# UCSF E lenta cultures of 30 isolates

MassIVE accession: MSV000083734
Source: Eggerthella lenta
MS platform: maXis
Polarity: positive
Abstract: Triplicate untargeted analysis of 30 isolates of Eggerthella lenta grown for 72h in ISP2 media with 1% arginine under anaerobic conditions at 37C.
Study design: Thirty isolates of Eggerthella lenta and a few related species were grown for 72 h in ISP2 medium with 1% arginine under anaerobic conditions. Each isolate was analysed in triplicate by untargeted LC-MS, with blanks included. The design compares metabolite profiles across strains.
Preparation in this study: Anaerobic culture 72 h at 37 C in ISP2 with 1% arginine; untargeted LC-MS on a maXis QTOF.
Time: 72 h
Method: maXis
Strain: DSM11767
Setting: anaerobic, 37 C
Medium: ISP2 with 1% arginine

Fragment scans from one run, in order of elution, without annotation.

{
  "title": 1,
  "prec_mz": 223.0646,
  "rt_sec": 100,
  "peaks": [[84.080,77],[84.960,44],[86.095,74],[103.056,33],[107.050,35],[110.070,52],[129.053,34],[129.102,83],[133.014,32],[142.097,53],[164.986,39],[170.062,63],[178.060,44],[179.118,34],[189.024,47],[191.001,65],[204.113,38],[207.036,63],[207.095,34],[209.011,76],[214.129,84],[223.063,100]]
}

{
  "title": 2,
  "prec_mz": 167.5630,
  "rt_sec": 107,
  "peaks": [[79.052,12],[84.959,100],[96.011,11],[98.975,55],[109.065,40],[120.078,18],[121.080,22],[123.077,11],[125.987,34],[126.053,14],[133.014,28],[138.042,23],[144.063,11],[147.049,21],[149.044,40],[149.101,15],[150.043,12],[153.021,12],[156.056,48],[157.053,14],[158.997,39],[165.062,59]]
}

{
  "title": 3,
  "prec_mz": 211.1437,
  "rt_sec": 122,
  "peaks": [[84.082,35],[84.959,20],[86.098,34],[110.076,24],[111.075,15],[115.084,19],[120.081,23],[121.063,16],[125.070,23],[136.077,23],[138.129,20],[151.099,17],[156.981,16],[169.078,17],[169.096,15],[179.118,15],[182.936,15],[183.150,36],[185.098,16],[193.119,19],[203.021,15],[211.147,100]]
}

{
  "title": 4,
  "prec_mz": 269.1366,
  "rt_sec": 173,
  "peaks": [[84.960,2],[93.072,1],[120.080,2],[121.075,2],[122.086,1],[123.085,1],[129.064,1],[135.090,2],[136.063,3],[170.062,2],[179.156,2],[191.151,2],[205.051,1],[205.202,1],[210.092,1],[213.128,2],[233.166,1],[247.123,1],[255.148,1],[256.126,2],[262.201,1],[269.137,100]]
}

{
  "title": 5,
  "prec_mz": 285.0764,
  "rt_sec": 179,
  "peaks": [[80.049,15],[83.049,27],[98.976,15],[123.091,17],[126.021,15],[152.054,24],[168.058,24],[172.043,17],[183.064,16],[184.128,20],[193.137,18],[197.063,19],[209.125,22],[229.096,27],[242.056,48],[252.963,20],[253.190,16],[254.034,19],[270.052,35],[273.117,24],[283.106,21],[285.073,100]]
}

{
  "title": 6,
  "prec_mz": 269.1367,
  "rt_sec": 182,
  "peaks": [[97.026,8],[116.067,7],[118.088,7],[120.081,20],[136.063,18],[137.065,11],[146.988,8],[159.095,8],[165.131,7],[166.118,9],[179.152,7],[191.108,8],[197.117,16],[210.127,7],[211.094,7],[223.104,8],[223.140,12],[226.016,9],[232.124,9],[243.097,7],[251.172,13],[269.140,100]]
}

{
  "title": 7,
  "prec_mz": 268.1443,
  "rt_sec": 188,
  "peaks": [[84.082,59],[110.072,35],[117.057,33],[122.036,38],[136.043,45],[141.095,31],[154.065,100],[156.082,32],[158.030,46],[167.064,99],[168.080,31],[187.024,34],[194.094,31],[195.054,35],[211.083,40],[215.077,65],[225.049,56],[245.160,35],[248.128,39],[252.081,36],[253.073,40],[266.093,33]]
}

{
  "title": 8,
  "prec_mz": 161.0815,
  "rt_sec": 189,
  "peaks": [[76.077,4],[80.001,2],[86.104,5],[103.051,2],[117.018,6],[118.967,4],[119.036,7],[124.985,6],[128.947,3],[135.028,4],[137.008,3],[137.068,3],[144.079,4],[145.050,26],[145.984,5],[146.058,2],[151.023,4],[159.024,4],[161.082,100]]
}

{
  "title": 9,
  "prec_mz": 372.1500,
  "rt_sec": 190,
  "peaks": [[95.089,43],[102.053,38],[119.072,36],[120.080,63],[120.993,58],[123.053,46],[148.061,81],[152.088,41],[153.037,45],[155.014,54],[158.094,100],[160.062,93],[181.030,39],[183.111,53],[192.030,80],[198.147,47],[255.120,45],[292.108,43],[354.175,38],[355.186,49],[356.071,39],[370.173,47]]
}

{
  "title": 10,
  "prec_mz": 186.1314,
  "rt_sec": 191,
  "peaks": [[77.006,6],[84.084,7],[96.994,6],[98.977,15],[99.063,7],[111.049,8],[125.093,7],[127.091,8],[133.066,7],[141.052,6],[143.998,7],[145.105,52],[146.062,6],[152.084,6],[157.136,5],[162.008,9],[163.116,100],[164.120,10],[165.079,7],[165.139,7],[168.047,8],[181.130,17]]
}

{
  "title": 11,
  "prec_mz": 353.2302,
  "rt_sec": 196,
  "peaks": [[97.066,4],[120.083,3],[130.069,3],[167.090,4],[173.087,4],[185.029,3],[189.155,3],[190.096,3],[190.127,3],[191.073,4],[196.133,12],[211.056,9],[242.126,3],[245.141,4],[265.099,4],[283.954,3],[287.108,4],[291.126,4],[306.252,3],[351.133,8],[351.212,16],[353.232,100]]
}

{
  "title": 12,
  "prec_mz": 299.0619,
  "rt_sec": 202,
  "peaks": [[176.983,3],[179.002,5],[207.002,3],[209.019,5],[223.029,6],[225.044,8],[227.021,5],[235.104,3],[248.992,18],[265.020,10],[266.998,10],[279.230,4],[280.196,3],[281.016,3],[281.055,36],[282.058,5],[283.032,4],[283.054,4],[284.041,5],[297.133,3],[297.181,5],[299.062,100]]
}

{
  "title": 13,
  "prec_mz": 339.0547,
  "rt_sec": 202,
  "peaks": [[104.053,10],[120.084,17],[121.099,12],[150.043,15],[168.071,10],[181.085,17],[187.064,9],[207.146,12],[209.086,16],[221.998,12],[223.100,10],[237.194,11],[253.123,9],[259.044,13],[266.180,10],[275.106,9],[314.071,9],[318.107,11],[337.076,10],[337.133,13],[337.234,20],[339.053,100]]
}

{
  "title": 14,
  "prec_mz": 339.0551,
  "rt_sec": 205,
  "peaks": [[97.069,4],[110.045,5],[110.070,7],[115.074,4],[119.082,4],[123.082,7],[136.111,5],[143.096,4],[169.075,7],[177.127,4],[188.073,4],[198.089,4],[209.077,7],[219.112,4],[249.147,4],[255.127,8],[279.157,5],[320.130,7],[321.080,4],[337.094,7],[337.144,4],[339.055,100]]
}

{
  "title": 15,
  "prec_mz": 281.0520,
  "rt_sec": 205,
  "peaks": [[116.009,9],[179.000,11],[190.999,25],[192.003,21],[192.975,11],[194.995,10],[203.003,20],[205.017,27],[209.014,11],[213.068,9],[223.029,17],[227.036,12],[230.005,12],[248.988,35],[250.990,14],[265.021,39],[266.024,13],[267.000,95],[267.999,16],[268.995,20],[279.120,22],[281.053,100]]
}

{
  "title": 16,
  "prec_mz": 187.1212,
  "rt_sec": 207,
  "peaks": [[93.069,11],[95.081,8],[109.100,7],[112.084,7],[113.100,9],[116.951,7],[127.079,8],[127.099,24],[131.066,12],[135.125,10],[143.073,9],[143.090,9],[145.105,16],[153.041,7],[153.130,21],[154.091,10],[159.079,8],[166.072,10],[169.087,7],[171.003,9],[174.074,13],[187.119,100]]
}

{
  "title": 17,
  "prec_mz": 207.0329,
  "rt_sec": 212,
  "peaks": [[84.960,2],[115.002,3],[118.998,7],[133.013,6],[137.008,2],[151.025,7],[160.955,3],[162.970,10],[164.983,7],[165.984,3],[169.037,2],[176.984,3],[178.966,5],[180.981,2],[189.023,5],[190.024,1],[191.001,83],[192.001,17],[192.998,6],[194.994,2],[196.974,6],[207.033,100]]
}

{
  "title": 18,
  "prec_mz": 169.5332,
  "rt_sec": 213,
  "peaks": [[75.026,21],[93.067,4],[98.058,4],[109.064,8],[116.947,4],[120.975,4],[121.073,5],[129.936,4],[129.998,4],[130.985,4],[140.016,5],[149.020,17],[151.122,5],[157.003,8],[158.025,100],[159.018,10],[162.874,5],[166.009,5],[167.002,4],[167.031,41],[167.151,4],[168.025,7]]
}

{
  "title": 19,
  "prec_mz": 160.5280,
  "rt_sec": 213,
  "peaks": [[75.025,21],[104.965,4],[114.951,7],[130.961,6],[130.984,7],[132.963,8],[133.010,7],[133.961,6],[134.061,5],[135.159,5],[140.012,12],[141.002,4],[142.978,5],[148.996,6],[149.018,20],[149.047,11],[150.008,6],[150.998,8],[151.024,6],[151.969,5],[158.024,100],[159.025,11]]
}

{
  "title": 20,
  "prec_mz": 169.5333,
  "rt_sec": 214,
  "peaks": [[79.059,4],[81.069,4],[107.091,5],[109.063,13],[114.951,7],[115.053,4],[116.949,4],[120.092,5],[124.049,5],[130.982,9],[132.964,4],[133.016,3],[134.017,4],[140.014,11],[148.000,4],[149.020,23],[150.972,4],[153.019,4],[158.025,100],[160.021,6],[166.012,12],[167.030,42]]
}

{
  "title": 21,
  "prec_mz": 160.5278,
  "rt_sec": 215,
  "peaks": [[75.025,18],[81.074,4],[87.970,2],[91.059,3],[93.038,3],[98.975,4],[100.076,4],[100.990,3],[114.092,4],[114.952,9],[115.951,4],[116.978,3],[122.029,3],[130.981,7],[132.962,11],[133.013,8],[140.015,17],[149.018,13],[149.049,6],[151.027,9],[158.025,100],[159.026,16]]
}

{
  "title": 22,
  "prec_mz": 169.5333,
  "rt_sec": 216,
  "peaks": [[75.028,11],[81.070,9],[98.062,5],[105.015,5],[109.062,14],[111.080,9],[130.980,6],[133.013,5],[136.060,6],[139.119,6],[140.013,10],[141.094,8],[149.021,11],[152.034,6],[155.060,6],[155.978,5],[157.054,6],[158.026,100],[159.020,15],[166.007,8],[167.029,45],[168.031,13]]
}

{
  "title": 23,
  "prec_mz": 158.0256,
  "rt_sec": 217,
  "peaks": [[75.026,24],[95.084,15],[100.048,11],[112.989,8],[114.954,8],[129.107,14],[132.957,10],[133.017,21],[146.086,17],[148.991,14],[149.021,35],[151.039,20],[158.026,100]]
}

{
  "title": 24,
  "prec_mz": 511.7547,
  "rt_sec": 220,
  "peaks": [[121.101,8],[124.992,12],[133.101,6],[140.985,7],[147.118,6],[152.985,7],[167.003,7],[170.998,6],[189.007,5],[194.995,6],[201.009,7],[219.016,7],[261.031,11],[279.040,15],[335.030,9],[481.088,18],[491.247,28],[491.746,19],[500.245,100],[500.747,69],[501.250,12],[501.754,7]]
}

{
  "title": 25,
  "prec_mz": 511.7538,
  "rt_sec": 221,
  "peaks": [[115.081,18],[123.041,19],[130.986,29],[140.982,17],[153.065,17],[160.993,17],[163.109,16],[168.017,16],[184.100,16],[238.978,17],[261.030,35],[280.057,18],[282.048,19],[303.144,20],[311.271,18],[423.739,20],[482.091,16],[491.234,24],[491.706,18],[492.348,18],[500.246,100],[500.749,50]]
}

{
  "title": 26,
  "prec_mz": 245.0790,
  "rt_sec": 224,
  "peaks": [[83.056,8],[84.082,5],[101.058,4],[112.991,5],[121.066,6],[123.079,5],[124.988,5],[129.019,7],[130.078,6],[139.004,7],[149.097,5],[150.098,5],[151.078,5],[154.075,5],[158.023,5],[164.039,4],[187.049,5],[187.988,5],[198.128,5],[205.003,5],[243.107,6],[245.079,100]]
}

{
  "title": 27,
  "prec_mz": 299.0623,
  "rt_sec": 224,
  "peaks": [[169.081,7],[178.965,12],[192.983,12],[206.995,8],[208.039,9],[214.985,7],[222.938,15],[240.952,8],[248.989,11],[250.967,26],[251.067,7],[266.997,26],[268.002,19],[268.979,57],[269.985,18],[270.972,11],[282.059,7],[283.031,7],[285.011,100],[286.012,15],[287.015,14],[299.066,24]]
}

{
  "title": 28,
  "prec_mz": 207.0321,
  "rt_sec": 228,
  "peaks": [[84.958,23],[99.044,9],[107.083,7],[116.985,7],[122.101,6],[125.988,6],[133.016,7],[134.068,8],[143.969,7],[152.061,8],[158.022,7],[164.987,11],[167.037,7],[183.061,7],[190.022,6],[191.003,48],[192.046,8],[195.037,10],[196.976,6],[196.993,6],[204.985,6],[207.032,100]]
}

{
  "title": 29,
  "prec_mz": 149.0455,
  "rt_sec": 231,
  "peaks": [[75.029,12],[81.070,5],[91.058,5],[93.042,3],[96.937,3],[98.991,5],[110.014,4],[113.959,3],[115.998,5],[132.966,6],[133.009,23],[133.989,5],[137.054,6],[141.003,4],[149.046,100]]
}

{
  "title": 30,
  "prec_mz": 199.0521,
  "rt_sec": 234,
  "peaks": [[98.065,31],[106.027,30],[114.952,83],[115.958,30],[117.955,52],[131.995,56],[137.101,44],[141.937,27],[150.011,38],[150.999,39],[155.068,32],[159.017,79],[166.059,33],[168.017,100],[170.963,32],[172.115,27],[174.917,82],[176.035,38],[177.043,44],[188.969,87],[190.952,38],[191.010,28]]
}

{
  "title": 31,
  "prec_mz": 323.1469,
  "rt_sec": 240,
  "peaks": [[84.080,7],[114.953,10],[114.994,8],[130.984,12],[143.098,6],[150.056,6],[157.104,8],[188.117,6],[207.138,6],[232.108,8],[236.127,6],[255.068,7],[260.193,6],[261.108,6],[263.056,6],[281.006,6],[294.994,6],[297.027,14],[303.116,9],[315.056,12],[321.211,11],[323.146,100]]
}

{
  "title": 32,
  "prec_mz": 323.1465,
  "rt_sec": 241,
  "peaks": [[86.095,7],[96.044,7],[131.005,8],[132.961,12],[133.099,7],[135.044,8],[139.008,8],[145.050,7],[149.000,12],[153.029,7],[154.063,7],[178.093,9],[186.015,8],[188.971,10],[219.066,8],[222.101,7],[243.042,7],[250.980,9],[255.136,8],[261.018,14],[279.023,15],[323.149,100]]
}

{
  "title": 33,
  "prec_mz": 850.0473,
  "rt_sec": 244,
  "peaks": [[97.065,9],[111.043,9],[126.048,5],[159.121,8],[193.099,6],[197.078,9],[227.926,11],[238.837,6],[245.940,6],[463.054,6],[481.001,5],[515.224,6],[543.965,6],[563.946,8],[583.976,8],[675.989,20],[693.983,7],[808.004,100],[809.008,14],[845.996,6],[847.740,5],[850.052,15]]
}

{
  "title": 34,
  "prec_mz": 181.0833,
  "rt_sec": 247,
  "peaks": [[75.025,17],[99.950,10],[114.952,11],[121.066,7],[123.042,9],[123.084,30],[124.082,8],[125.055,9],[130.965,8],[130.985,12],[140.016,34],[145.057,9],[149.019,26],[153.137,10],[158.026,100],[159.069,10],[159.969,15],[163.044,8],[167.029,98],[169.029,8],[173.936,9],[181.087,22]]
}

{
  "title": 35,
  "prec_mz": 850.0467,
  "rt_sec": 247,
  "peaks": [[175.989,5],[185.028,5],[227.925,9],[228.917,6],[231.909,6],[245.940,8],[246.924,8],[291.941,7],[315.944,6],[320.940,6],[339.187,6],[339.941,6],[340.946,5],[381.188,5],[451.959,7],[460.955,5],[524.087,6],[675.981,14],[752.863,5],[808.002,100],[809.010,11],[850.042,5]]
}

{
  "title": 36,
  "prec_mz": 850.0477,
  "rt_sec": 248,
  "peaks": [[139.006,7],[164.962,6],[175.991,7],[189.942,7],[209.994,6],[224.754,6],[226.111,6],[227.924,9],[228.910,8],[237.950,8],[245.939,19],[250.128,6],[299.928,8],[312.152,6],[456.749,7],[543.965,10],[655.973,8],[676.000,11],[676.989,9],[807.999,100],[809.020,15],[850.037,10]]
}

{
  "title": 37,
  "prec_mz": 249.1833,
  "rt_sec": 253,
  "peaks": [[92.048,4],[95.047,4],[101.060,4],[102.948,6],[114.060,3],[126.052,4],[127.043,5],[129.057,4],[144.063,4],[149.089,5],[156.043,4],[157.015,8],[169.058,5],[171.030,4],[173.134,5],[190.059,4],[192.102,5],[208.924,4],[209.011,4],[233.131,4],[245.065,4],[249.182,100]]
}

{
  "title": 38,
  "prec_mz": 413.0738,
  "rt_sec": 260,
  "peaks": [[121.101,5],[123.039,6],[141.055,4],[155.106,4],[165.052,4],[181.082,6],[192.880,5],[197.079,4],[197.964,4],[198.063,4],[214.082,4],[241.086,4],[243.055,4],[253.963,3],[255.120,3],[279.025,5],[285.099,4],[301.099,6],[359.065,6],[375.123,3],[411.098,9],[413.075,100]]
}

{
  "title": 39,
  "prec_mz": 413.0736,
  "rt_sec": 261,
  "peaks": [[85.029,3],[86.100,3],[99.080,3],[101.058,2],[102.023,3],[117.067,3],[123.083,3],[133.067,3],[137.061,4],[150.053,3],[157.025,2],[176.067,4],[178.929,3],[208.078,2],[223.094,3],[229.078,2],[263.999,2],[355.076,3],[359.086,3],[366.168,3],[411.106,5],[413.077,100]]
}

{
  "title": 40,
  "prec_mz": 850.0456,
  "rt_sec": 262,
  "peaks": [[165.106,7],[182.965,9],[188.982,9],[215.029,9],[226.924,8],[227.928,12],[233.125,10],[244.941,7],[245.937,11],[246.922,8],[248.912,13],[299.264,11],[307.110,8],[368.983,7],[415.242,7],[578.929,7],[655.989,9],[675.961,8],[808.002,100],[808.995,23],[809.042,12],[850.053,22]]
}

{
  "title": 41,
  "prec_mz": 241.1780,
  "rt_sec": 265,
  "peaks": [[80.947,8],[84.081,11],[97.030,13],[114.950,8],[121.102,15],[123.081,12],[123.121,12],[131.002,10],[168.914,9],[181.083,8],[191.001,10],[194.949,12],[196.121,12],[203.022,9],[205.157,14],[215.029,8],[223.061,13],[224.064,11],[225.032,10],[236.065,8],[239.166,5],[241.178,100]]
}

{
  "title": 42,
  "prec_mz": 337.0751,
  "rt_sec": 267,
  "peaks": [[77.016,5],[111.120,6],[123.047,6],[137.059,14],[138.059,4],[147.059,5],[148.989,5],[203.181,6],[205.017,5],[236.926,5],[248.989,10],[249.186,6],[271.053,5],[289.044,6],[292.088,6],[295.118,6],[296.073,5],[299.060,9],[331.119,5],[335.184,9],[335.220,28],[337.075,100]]
}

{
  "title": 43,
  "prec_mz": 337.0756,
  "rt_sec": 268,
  "peaks": [[75.026,2],[186.029,3],[187.031,5],[188.971,4],[195.037,2],[196.035,3],[206.983,2],[207.031,3],[209.010,3],[223.065,3],[224.065,2],[225.053,4],[227.041,3],[248.989,3],[265.019,3],[281.051,4],[282.059,2],[283.033,2],[299.062,6],[300.067,2],[335.215,2],[337.075,100]]
}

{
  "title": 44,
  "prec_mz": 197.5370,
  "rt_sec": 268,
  "peaks": [[75.026,19],[114.952,11],[130.985,11],[131.984,4],[132.963,6],[133.013,7],[133.964,2],[148.995,10],[149.045,6],[150.976,4],[151.023,8],[151.044,2],[167.057,3],[169.004,2],[177.026,9],[179.005,2],[186.030,100],[187.027,17],[188.972,10],[191.001,4],[195.035,59],[196.033,12]]
}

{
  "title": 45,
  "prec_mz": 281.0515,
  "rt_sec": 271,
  "peaks": [[176.985,6],[179.001,11],[190.999,21],[192.979,6],[194.995,5],[205.016,11],[206.016,4],[207.032,13],[209.009,6],[210.989,3],[223.026,7],[225.044,12],[226.046,4],[227.038,4],[248.990,48],[249.988,11],[250.992,6],[265.021,40],[266.020,8],[267.000,40],[267.999,5],[281.052,100]]
}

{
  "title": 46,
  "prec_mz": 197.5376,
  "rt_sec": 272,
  "peaks": [[75.026,46],[114.953,19],[118.947,4],[130.984,20],[131.986,4],[132.962,11],[133.013,11],[148.994,13],[149.043,5],[150.969,3],[151.024,13],[169.130,4],[177.026,10],[179.025,5],[186.030,100],[187.029,18],[188.008,4],[188.971,20],[189.972,6],[191.005,6],[195.034,77],[196.035,12]]
}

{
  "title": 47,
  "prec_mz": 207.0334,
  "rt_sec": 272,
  "peaks": [[75.024,4],[93.036,3],[116.003,3],[119.000,6],[133.016,5],[137.008,5],[151.022,4],[160.953,7],[162.966,5],[164.985,11],[169.037,3],[175.978,4],[176.983,4],[178.966,7],[189.021,7],[190.021,3],[191.001,100],[192.000,21],[192.996,10],[195.001,5],[196.975,6],[207.033,73]]
}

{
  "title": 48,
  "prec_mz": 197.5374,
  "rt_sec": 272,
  "peaks": [[75.026,10],[93.035,2],[114.951,9],[130.983,4],[132.964,8],[133.012,3],[148.994,4],[150.973,2],[151.023,2],[167.004,2],[169.136,2],[170.963,1],[177.023,12],[178.026,2],[186.030,100],[186.213,2],[187.029,20],[188.022,3],[188.969,6],[191.001,3],[195.034,80],[196.033,18]]
}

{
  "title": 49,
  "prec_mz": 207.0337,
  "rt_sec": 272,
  "peaks": [[84.961,4],[118.997,6],[136.017,3],[150.023,3],[150.971,3],[151.021,6],[153.025,3],[154.004,3],[160.955,9],[162.973,9],[164.985,13],[169.037,5],[178.962,7],[186.032,7],[189.020,9],[191.001,66],[191.999,9],[193.000,9],[195.010,6],[195.027,7],[196.038,3],[207.033,100]]
}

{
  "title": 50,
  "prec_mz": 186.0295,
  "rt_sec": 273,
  "peaks": [[75.024,30],[76.023,7],[77.033,7],[97.068,10],[111.080,8],[115.950,8],[118.999,8],[122.036,10],[127.074,10],[128.030,9],[130.983,8],[132.962,8],[133.022,8],[140.996,12],[142.023,6],[147.091,8],[149.055,9],[167.073,9],[169.078,8],[176.935,7],[177.024,19],[186.028,100]]
}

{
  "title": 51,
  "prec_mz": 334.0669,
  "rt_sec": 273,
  "peaks": [[75.026,6],[186.028,11],[188.971,9],[191.004,11],[191.999,6],[195.036,13],[205.000,6],[206.982,7],[207.033,40],[208.035,8],[209.014,6],[223.014,7],[223.064,100],[224.062,18],[225.044,55],[226.043,17],[227.040,8],[262.992,6],[265.023,8],[281.052,16],[297.080,8],[299.063,19]]
}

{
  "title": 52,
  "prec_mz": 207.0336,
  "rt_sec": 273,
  "peaks": [[81.068,4],[115.000,5],[117.020,5],[119.000,6],[133.013,9],[139.009,4],[148.997,6],[155.020,4],[160.954,6],[162.968,4],[164.941,5],[164.985,8],[169.037,5],[178.962,9],[186.029,11],[187.022,8],[188.972,5],[189.098,5],[191.001,86],[192.995,11],[197.018,4],[207.034,100]]
}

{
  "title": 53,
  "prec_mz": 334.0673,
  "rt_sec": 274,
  "peaks": [[177.023,8],[186.032,25],[191.002,26],[192.001,8],[195.036,15],[205.002,11],[207.032,66],[208.032,18],[209.014,32],[210.011,10],[223.034,10],[223.065,100],[224.064,28],[224.993,10],[225.044,77],[226.044,13],[227.033,13],[265.020,14],[281.050,17],[283.054,12],[297.087,9],[299.063,18]]
}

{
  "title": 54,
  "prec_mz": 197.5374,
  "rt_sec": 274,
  "peaks": [[75.026,12],[76.025,2],[114.951,5],[123.082,2],[130.985,4],[132.963,3],[132.981,2],[133.014,4],[141.139,2],[148.995,2],[149.044,3],[151.025,2],[167.003,2],[177.025,15],[178.023,5],[186.031,100],[187.028,17],[188.973,2],[195.035,79],[196.032,13]]
}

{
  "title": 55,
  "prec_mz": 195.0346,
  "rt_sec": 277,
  "peaks": [[75.026,19],[83.049,8],[95.091,9],[114.953,10],[133.014,8],[135.044,15],[144.077,5],[148.996,18],[150.985,5],[151.024,6],[154.024,5],[154.071,7],[167.004,9],[168.986,5],[177.101,11],[180.107,9],[180.954,7],[186.030,41],[188.975,14],[189.048,6],[190.999,8],[195.035,100]]
}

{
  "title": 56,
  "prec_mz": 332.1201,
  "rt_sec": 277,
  "peaks": [[75.028,12],[186.031,25],[188.975,7],[191.000,12],[192.000,12],[194.998,9],[196.036,8],[207.032,58],[211.012,7],[223.065,100],[224.063,20],[224.996,6],[225.045,40],[248.939,7],[267.011,11],[275.162,6],[281.008,10],[281.052,18],[283.026,7],[297.084,9],[299.062,14],[301.077,6]]
}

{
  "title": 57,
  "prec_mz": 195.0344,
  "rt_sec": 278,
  "peaks": [[88.966,4],[91.057,4],[94.054,3],[123.083,6],[130.986,7],[132.961,8],[135.024,4],[135.045,12],[138.054,3],[139.119,4],[148.992,8],[151.027,3],[153.094,3],[170.962,4],[177.024,8],[179.105,3],[183.069,4],[186.029,87],[186.110,5],[186.211,3],[192.016,4],[195.035,100]]
}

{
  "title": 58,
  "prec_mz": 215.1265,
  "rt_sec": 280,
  "peaks": [[93.069,37],[96.925,22],[109.101,37],[114.955,48],[115.971,12],[126.041,50],[133.929,33],[153.054,15],[154.030,42],[155.001,35],[159.120,39],[169.997,34],[185.031,38],[186.026,100],[187.129,31],[192.982,19],[197.156,31],[203.110,60],[204.977,24],[207.028,32],[215.126,87]]
}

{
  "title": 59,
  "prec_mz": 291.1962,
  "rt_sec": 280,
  "peaks": [[81.071,4],[83.088,4],[96.091,5],[111.043,5],[162.066,5],[162.097,5],[164.101,5],[187.087,5],[191.103,7],[201.132,5],[203.109,10],[215.150,5],[217.116,4],[219.141,6],[233.113,5],[233.157,17],[235.101,6],[249.185,100],[250.189,20],[258.860,5],[282.975,4],[291.198,65]]
}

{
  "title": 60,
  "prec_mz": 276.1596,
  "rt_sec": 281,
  "peaks": [[84.960,12],[106.085,11],[115.077,7],[119.051,8],[120.080,8],[133.077,8],[139.003,8],[149.045,10],[171.038,8],[174.088,7],[183.104,12],[186.094,21],[187.098,24],[202.123,25],[229.992,7],[233.168,8],[247.134,8],[252.063,10],[252.264,9],[260.132,23],[274.271,14],[276.158,100]]
}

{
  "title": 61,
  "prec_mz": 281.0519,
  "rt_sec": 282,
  "peaks": [[149.022,26],[162.102,13],[169.988,13],[176.984,13],[179.103,13],[186.036,15],[191.001,39],[192.980,16],[196.037,16],[205.020,17],[207.034,14],[222.128,13],[223.098,18],[225.049,18],[226.045,16],[243.135,14],[248.989,45],[265.019,40],[267.000,69],[279.119,19],[279.162,29],[281.054,100]]
}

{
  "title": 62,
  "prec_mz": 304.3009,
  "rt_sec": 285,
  "peaks": [[91.055,39],[92.061,13],[112.992,5],[114.102,5],[125.021,4],[144.074,6],[161.100,6],[169.097,8],[177.140,5],[181.064,7],[185.067,6],[212.236,27],[213.247,9],[221.152,5],[240.013,6],[241.023,5],[241.972,6],[247.162,5],[266.009,7],[276.101,7],[302.299,5],[304.303,100]]
}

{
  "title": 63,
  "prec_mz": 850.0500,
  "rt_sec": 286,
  "peaks": [[125.020,12],[165.943,14],[192.883,9],[207.914,9],[216.956,10],[224.917,10],[227.929,17],[232.918,14],[245.933,13],[289.322,10],[326.060,11],[359.333,11],[476.228,9],[546.082,9],[675.979,19],[697.099,10],[808.008,100],[809.019,21],[809.716,9],[840.335,10],[847.462,12],[850.052,14]]
}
